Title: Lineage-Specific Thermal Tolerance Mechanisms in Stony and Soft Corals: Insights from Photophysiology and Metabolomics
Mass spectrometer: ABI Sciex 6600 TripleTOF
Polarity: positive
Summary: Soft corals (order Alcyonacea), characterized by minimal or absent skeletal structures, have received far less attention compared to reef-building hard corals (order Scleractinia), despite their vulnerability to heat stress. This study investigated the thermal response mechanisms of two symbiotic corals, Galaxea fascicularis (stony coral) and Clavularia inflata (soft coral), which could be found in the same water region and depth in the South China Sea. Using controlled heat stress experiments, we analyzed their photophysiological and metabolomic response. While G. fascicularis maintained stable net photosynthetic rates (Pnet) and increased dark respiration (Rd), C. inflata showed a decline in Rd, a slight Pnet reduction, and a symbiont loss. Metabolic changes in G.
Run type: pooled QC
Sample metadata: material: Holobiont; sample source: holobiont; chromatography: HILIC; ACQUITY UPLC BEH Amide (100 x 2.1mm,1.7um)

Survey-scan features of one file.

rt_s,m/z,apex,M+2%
22,409.172,2.7e8,3
22,453.198,4.6e7,-
22,504.209,3.5e7,4
22,457.193,3.1e7,-
22,818.310,2.6e7,12
22,774.284,2.5e7,-
22,578.246,2.1e7,-
22,582.241,2.0e7,-
22,663.253,1.8e7,-
22,392.145,1.8e7,-
22,822.305,1.8e7,-
22,788.300,1.8e7,-
23,395.156,6.3e7,3
23,649.237,2.6e7,-
23,679.257,2.5e7,13
23,635.231,3.3e7,-
23,439.183,2.9e7,-
23,771.284,2.3e7,-
24,549.194,2.1e8,-
24,646.236,1.8e8,8
24,524.187,1.3e8,5
24,538.203,6.8e7,-
24,789.257,4.6e7,11
24,794.270,4.5e7,13
24,803.273,3.4e7,-
24,903.325,3.3e7,15
24,535.179,3.2e7,-
24,478.194,2.9e7,-
24,492.161,2.6e7,-
24,479.166,2.4e7,-
24,917.341,2.2e7,-
24,654.214,1.8e7,15
24,506.177,1.7e7,-
25,424.147,1.1e8,-
25,750.246,4.3e7,12
25,554.210,4.3e7,8
25,632.220,4.0e7,8
25,528.183,3.9e7,-
25,413.167,3.7e7,-
25,510.173,2.3e7,-
25,571.189,1.8e7,-
25,557.173,1.8e7,15
25,521.188,6.3e8,5
25,664.210,2.0e8,7
25,678.226,1.5e8,7
25,491.178,2.3e7,-
25,607.224,2.3e7,-
25,412.135,2.0e7,-
25,510.182,1.9e7,-
25,632.184,1.9e7,-
26,778.277,1.6e8,11
26,507.172,9.1e7,-
26,792.294,9.1e7,-
26,669.225,7.4e7,10
26,683.241,5.4e7,11
26,625.199,4.1e7,-
26,764.261,3.9e7,12
26,593.209,3.3e7,-
26,356.145,2.6e7,-
26,496.156,2.1e7,-
26,650.194,2.0e7,-
26,579.205,1.7e7,-
27,539.162,1.4e8,6
27,576.261,8.9e7,-
27,553.178,8.8e7,-
27,489.198,5.9e7,-
27,887.331,3.2e7,-
27,662.231,2.4e7,-
27,653.230,1.9e8,7
27,667.246,1.0e8,-
27,396.140,5.5e7,-
27,639.215,4.7e7,13
27,901.346,3.8e7,-
27,732.273,3.2e7,28
27,718.257,3.2e7,-
27,454.157,2.8e7,-
27,468.161,2.0e7,-
28,762.283,1.1e8,-
28,537.183,7.4e7,-
28,933.335,2.1e7,17
28,397.172,1.7e7,-
29,822.304,1.7e8,12
29,836.319,1.2e8,12
29,776.298,1.1e8,-
29,637.235,1.1e8,-
29,565.214,9.1e7,-
29,651.251,8.7e7,-
29,707.289,8.3e7,9
29,808.288,6.2e7,12
29,947.352,5.9e7,13
29,551.199,3.9e7,-
29,961.367,3.6e7,14
29,693.273,3.4e7,-
29,523.168,3.1e7,-
29,626.220,2.8e7,-
29,544.177,2.8e7,-
29,890.330,1.8e7,-
29,587.197,1.6e7,-
29,582.241,1.9e8,-
29,697.256,1.0e8,8
29,568.225,7.7e7,-
29,711.272,6.3e7,-
29,765.282,3.5e7,-
29,412.135,2.8e7,-
29,440.166,2.7e7,-
29,751.267,1.7e7,-
30,936.371,3.2e8,16
30,804.329,2.1e8,-
30,790.314,1.8e8,-
30,950.387,1.4e8,-
30,1047.404,8.3e7,19
31,665.267,8.3e8,-
31,679.282,7.4e8,-
31,825.340,3.6e8,-
31,922.355,1.9e8,-
31,635.256,4.3e7,-
31,649.271,4.0e7,-
31,701.263,3.9e7,-
31,647.256,3.7e7,-
31,73.919,3.6e7,-
31,633.241,3.4e7,-
31,779.298,3.3e7,-
31,668.270,2.7e7,-
31,550.223,2.3e7,-
31,703.222,2.0e7,-
31,908.339,1.9e7,-
31,717.238,1.6e7,-
31,811.324,8.4e8,11
31,540.219,6.9e8,6
31,797.308,6.2e8,12
31,554.234,5.3e8,6
31,700.292,3.4e8,-
31,654.251,6.9e7,-
31,695.277,6.3e7,-
31,781.313,4.8e7,-
31,640.235,4.7e7,-
31,767.297,4.0e7,-
31,88.590,2.5e7,-
31,671.354,2.1e7,-
31,806.308,2.0e7,-
31,685.369,1.7e7,-
32,686.277,1.1e9,-
32,672.261,9.5e8,8
32,681.260,7.8e7,-
32,656.267,5.0e7,-
32,546.306,4.7e7,-
32,642.251,4.3e7,-
32,662.317,4.1e7,-
32,74.696,4.0e7,-
32,510.209,3.6e7,-
32,524.224,3.1e7,-
32,519.307,2.9e7,-
32,676.333,1.8e7,-
32,560.322,1.8e7,-
32,689.285,1.6e7,-
33,415.171,2.3e9,4
33,429.187,1.6e9,4
33,575.245,2.0e8,7
33,556.214,1.3e8,-
33,385.161,6.5e7,-
33,370.149,5.9e7,-
33,570.229,5.9e7,-
33,399.177,4.7e7,-
33,309.108,4.2e7,-
33,437.153,3.8e7,-
33,305.077,3.4e7,-
33,543.221,3.1e7,-
33,384.178,3.1e7,-
33,338.106,2.8e7,-
33,604.312,2.5e7,-
33,384.165,2.2e7,-
33,451.169,2.2e7,-
33,341.134,1.8e7,-
33,572.209,1.6e7,-
33,561.229,9.0e8,6
33,304.139,3.2e8,-
33,529.204,8.9e7,-
33,745.354,2.7e7,-
34,547.213,1.2e9,6
34,533.198,4.1e8,9
34,620.307,3.4e8,9
34,515.187,1.0e8,-
34,560.286,8.9e7,-
34,634.322,8.2e7,-
34,614.256,8.1e7,-
34,516.195,6.5e7,-
34,562.301,6.5e7,-
34,517.203,6.3e7,-
34,542.198,5.8e7,-
34,515.224,5.6e7,-
34,456.198,3.7e7,-
34,424.171,3.5e7,-
34,410.155,3.2e7,-
34,542.274,2.9e7,-
34,531.219,2.4e7,-
34,574.301,2.2e7,-
34,576.317,1.9e7,-
34,483.198,1.7e7,-
35,258.097,3.1e8,-
35,391.150,3.0e8,-
35,501.208,1.3e8,-
35,600.240,9.3e7,-
35,297.185,8.7e7,-
35,533.253,6.2e7,-
35,528.183,6.1e7,-
35,386.135,3.4e7,-
35,315.195,3.0e7,-
35,411.176,2.8e7,-
35,469.182,2.7e7,-
35,519.182,2.5e7,-
35,514.167,2.3e7,-
35,501.173,1.8e7,-
35,487.192,1.8e7,-
35,447.197,1.8e7,-
35,290.123,6.8e8,2
35,783.293,1.0e8,-
35,154.013,8.5e7,-
35,212.055,6.9e7,-
35,136.003,3.8e7,-
35,180.029,3.8e7,-
35,228.087,2.8e7,-
35,493.181,2.5e7,-
35,276.108,2.1e7,-
35,184.060,2.1e7,-
35,353.244,1.8e7,-
35,213.076,1.8e7,-
35,199.060,1.8e7,-
36,658.246,5.2e8,8
36,272.113,4.7e8,-
36,182.045,3.0e8,-
36,489.208,2.4e8,-
36,168.029,2.1e8,-
36,376.160,1.3e8,-
36,286.128,1.2e8,-
36,196.060,1.2e8,-
36,226.071,6.9e7,-
36,150.019,5.6e7,-
36,647.257,3.3e7,-
36,371.145,3.2e7,-
36,445.182,3.0e7,-
36,242.102,2.7e7,-
37,475.192,5.1e8,-
37,522.208,4.8e8,-
37,557.245,1.5e8,-
37,633.241,8.7e7,-
37,668.279,4.7e7,-
37,494.213,3.6e7,-
37,337.248,3.5e7,-
37,492.198,3.3e7,-
37,598.225,3.0e7,-
37,476.167,2.7e7,-
37,562.201,2.5e7,-
37,415.209,2.5e7,-
37,457.182,2.3e7,-
37,358.150,1.8e7,-
37,397.161,1.5e9,3
37,508.193,7.7e8,-
37,240.181,5.5e8,-
37,427.171,2.3e8,-
37,543.230,2.2e8,-
37,223.154,2.0e8,-
37,432.198,1.8e8,4
37,365.134,1.3e8,-
37,103.075,9.4e7,-
37,437.153,9.4e7,-
37,454.374,6.4e7,-
37,367.150,6.3e7,-
37,245.136,5.4e7,-
37,395.145,5.1e7,-
37,446.214,5.0e7,-
37,644.230,4.9e7,-
37,319.092,4.7e7,-
37,325.139,4.4e7,-
37,369.166,4.3e7,-
37,461.177,4.3e7,-
37,462.151,4.0e7,-
37,336.119,3.9e7,-
37,548.186,3.9e7,-
37,478.182,3.7e7,-
37,307.129,3.6e7,-
37,453.127,3.5e7,-
37,480.198,3.4e7,-
37,392.144,3.0e7,-
37,353.171,2.5e7,-
37,291.098,2.5e7,-
37,584.209,2.4e7,-
37,436.172,2.2e7,-
37,628.234,1.9e7,-
37,404.146,1.6e7,-
37,409.160,1.6e7,-
38,351.119,2.7e8,-
38,344.134,6.3e7,-
38,439.111,3.9e7,-
38,322.103,3.9e7,-
38,494.177,3.6e7,-
38,542.275,3.3e7,-
38,413.154,3.1e7,-
38,247.071,2.3e7,-
38,459.211,1.6e7,-
39,383.145,2.7e9,3
39,337.103,4.8e8,2
39,418.182,3.2e8,4
39,401.156,2.4e8,-
39,265.082,1.8e8,-
39,377.305,1.8e8,-
39,503.187,1.7e8,-
39,441.337,1.6e8,-
39,165.091,1.4e8,-
39,442.182,1.4e8,-
39,309.108,1.4e8,-
39,311.124,1.2e8,-
39,355.150,1.1e8,-
39,423.137,1.1e8,-
39,277.082,9.4e7,-
39,400.172,8.5e7,-
39,279.098,8.5e7,-
39,498.400,8.0e7,-
39,293.113,7.6e7,-
39,323.124,7.5e7,-
39,542.427,7.3e7,-
39,428.166,6.9e7,-
39,339.155,6.5e7,-
39,414.187,6.5e7,-
39,305.077,5.9e7,-
39,586.453,5.3e7,-
39,233.056,5.0e7,-
39,459.347,4.8e7,-
39,485.177,4.4e7,-
39,388.172,3.1e7,-
39,307.092,3.0e7,-
39,444.199,3.0e7,-
39,489.172,2.8e7,-
39,382.161,2.4e7,-
39,473.177,2.3e7,-
39,295.092,2.2e7,-
39,412.171,1.9e7,-
39,458.214,1.9e7,-
39,414.151,1.8e7,-
39,285.108,1.8e7,-
39,453.150,1.8e7,-
39,175.050,1.7e7,-
39,219.040,1.7e7,-
39,293.077,1.6e7,-
39,263.066,1.6e7,-
39,349.274,1.4e8,-
39,353.134,1.4e8,-
39,369.129,1.2e8,-
39,312.118,9.2e7,-
39,267.098,6.9e7,-
39,526.203,6.6e7,-
39,289.139,5.3e7,-
39,168.066,5.3e7,-
39,407.292,4.6e7,-
39,333.243,4.1e7,-
39,302.135,3.3e7,-
39,378.129,3.2e7,-
39,630.479,3.1e7,-
39,271.129,3.0e7,-
39,457.331,3.0e7,-
39,140.034,3.0e7,-
39,469.181,2.9e7,-
39,235.071,2.8e7,-
39,154.050,2.6e7,-
39,331.227,2.5e7,-
39,323.088,2.3e7,-
39,246.097,2.2e7,-
39,674.505,2.2e7,-
39,358.161,1.8e7,-
39,335.258,1.7e7,-
40,298.090,3.0e7,-
41,275.124,1.2e8,-
41,257.113,4.4e7,-
41,679.282,5.5e7,8
41,686.277,2.8e7,-
42,665.267,8.5e7,7
42,811.324,2.4e7,-
42,384.176,2.1e7,-
43,797.309,3.5e7,-
43,549.219,2.2e7,-
43,356.352,1.7e7,-
43,271.092,4.5e7,5
43,358.368,3.7e7,-
45,330.337,1.2e8,3
45,419.166,3.5e7,-
47,302.305,8.6e7,2
47,612.240,2.1e7,-
47,598.225,2.7e7,-
47,630.479,2.2e7,-
47,381.300,1.6e7,-
48,372.384,4.3e7,4
48,483.209,2.6e7,-
48,346.332,1.6e7,-
49,298.103,3.7e7,-
49,812.530,2.1e7,-
49,633.452,2.0e7,-
49,607.436,5.4e7,-
49,333.242,5.0e7,-
49,786.515,4.6e7,-
49,609.451,3.5e7,-
49,674.505,3.4e7,-
